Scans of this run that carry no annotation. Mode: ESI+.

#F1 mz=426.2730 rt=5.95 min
strong (>30%): 408.2947 119.0873 409.2729 283.1674 133.0987 81.0698 207.0613 385.1565 401.9816 385.1720 79.0526 287.1748 327.2439 139.0763 345.2443 126.1383 345.2710
medium (5-30%): 217.1646 341.1297 321.2328 217.1253 324.2451

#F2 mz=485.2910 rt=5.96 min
strong (>30%): 485.2854 467.2566 467.3172 341.2124 173.1039
medium (5-30%): 173.0518 95.0912 271.1069 278.1652 283.0596 449.2079 115.0752 455.3158 99.0864 175.1495 397.3036 468.2354 189.1324 409.2576 153.0959 419.3070 482.1245

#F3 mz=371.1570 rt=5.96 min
strong (>30%): 252.0927 337.3706 290.1194 270.1600 161.1019 353.2656 284.0938 156.1386 177.0977 125.1014 341.1677 208.8890 280.0510 331.1602 155.1081 201.1302 178.0728
medium (5-30%): 186.1257 268.1784 286.2062 326.0819 248.1720

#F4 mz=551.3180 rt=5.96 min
strong (>30%): 281.1030 193.0490 446.1224 507.1356 149.0366 166.0089 511.3058 237.0827 302.0974 367.1339 441.8090 497.3000 389.1823 401.6755 470.0371 509.1393 235.1353 149.0251 291.1218 355.1262 413.2399 372.1587

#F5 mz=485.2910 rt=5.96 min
strong (>30%): 485.2901
medium (5-30%): 449.3069 282.1511 263.1884 267.1845 467.3177 261.0686 468.3085 437.2939 175.1169 259.2112 112.1166 195.1719 283.1532 359.0960 326.1641 389.2670 131.0850 339.2253 108.0928 351.1521 158.1040

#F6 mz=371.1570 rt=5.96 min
strong (>30%): 290.1209 341.1750 194.1238 233.1240 285.1394 354.2793 300.0950 339.0574 304.2820 232.1847 136.0414 149.1064 309.1898 269.0892 354.1702 313.0979 195.0807 319.1292 160.0555 275.2036 292.1410 330.1918

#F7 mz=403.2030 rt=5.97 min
strong (>30%): 331.2087 313.2019
medium (5-30%): 314.2039 149.0236 207.0644 229.0500 332.2140 331.2295 255.1544 134.0618 275.1716 229.0389 151.0638 363.1575 105.0533 171.0058 271.1589 385.2432 321.2213
weak (<5%): 133.0518 149.0365 95.0264

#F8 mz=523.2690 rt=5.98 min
strong (>30%): 251.1510 354.0782 483.2590 114.0933 482.2717 493.1553 483.2343 225.0143 358.0882 277.1026 201.1182 496.2518 137.1347 505.2975 134.9886 142.0540 124.1110 243.1119
medium (5-30%): 154.0837 142.0213 324.0920 442.0777

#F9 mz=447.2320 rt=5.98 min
strong (>30%): 447.2325 269.1902 411.2791
medium (5-30%): 405.1459 311.2148 429.2579 429.2983 157.1366 331.1723 277.8923 241.1607 389.2143 252.0564 341.2096 129.0970 283.1754 347.1825 262.1222 392.2947 284.8228 252.1974 286.1282

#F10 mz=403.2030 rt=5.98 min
strong (>30%): 331.2079 313.2002 331.2234 229.0500
medium (5-30%): 149.0244 313.2104 332.2210 314.2022 255.1641 345.1888 255.1531 151.0607 133.0545
weak (<5%): 332.2050 271.1469 171.0045 385.2495 159.1210 207.0684 207.0775 363.2191 176.0828

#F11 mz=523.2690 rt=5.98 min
strong (>30%): 483.2761 303.2279 259.0482 301.1295 387.8076 277.1160 108.0921 322.1661 457.2358 483.2532 395.1360 317.0902 151.0469 345.0741 410.1499 464.1897 472.7356 306.1528 328.1111 502.2857 409.1559 197.0974

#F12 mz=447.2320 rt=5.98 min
strong (>30%): 389.2198 394.2416 206.0704 195.1450
medium (5-30%): 157.1031 403.2764 429.3043 227.1832 327.1965 429.2888 203.1422 269.1975 406.1427 430.2192 164.0784 225.0367 394.2802 411.2984 85.0705 211.1477 407.1408 429.2059

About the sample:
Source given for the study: cover crops
Study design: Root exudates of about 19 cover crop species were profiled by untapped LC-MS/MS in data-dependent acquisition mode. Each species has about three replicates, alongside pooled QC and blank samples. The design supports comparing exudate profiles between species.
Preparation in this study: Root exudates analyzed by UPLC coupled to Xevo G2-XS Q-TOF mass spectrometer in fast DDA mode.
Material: root exudate
Project: CoverCrop RootExudates LCMS/MS DDA
Tags: cover crops
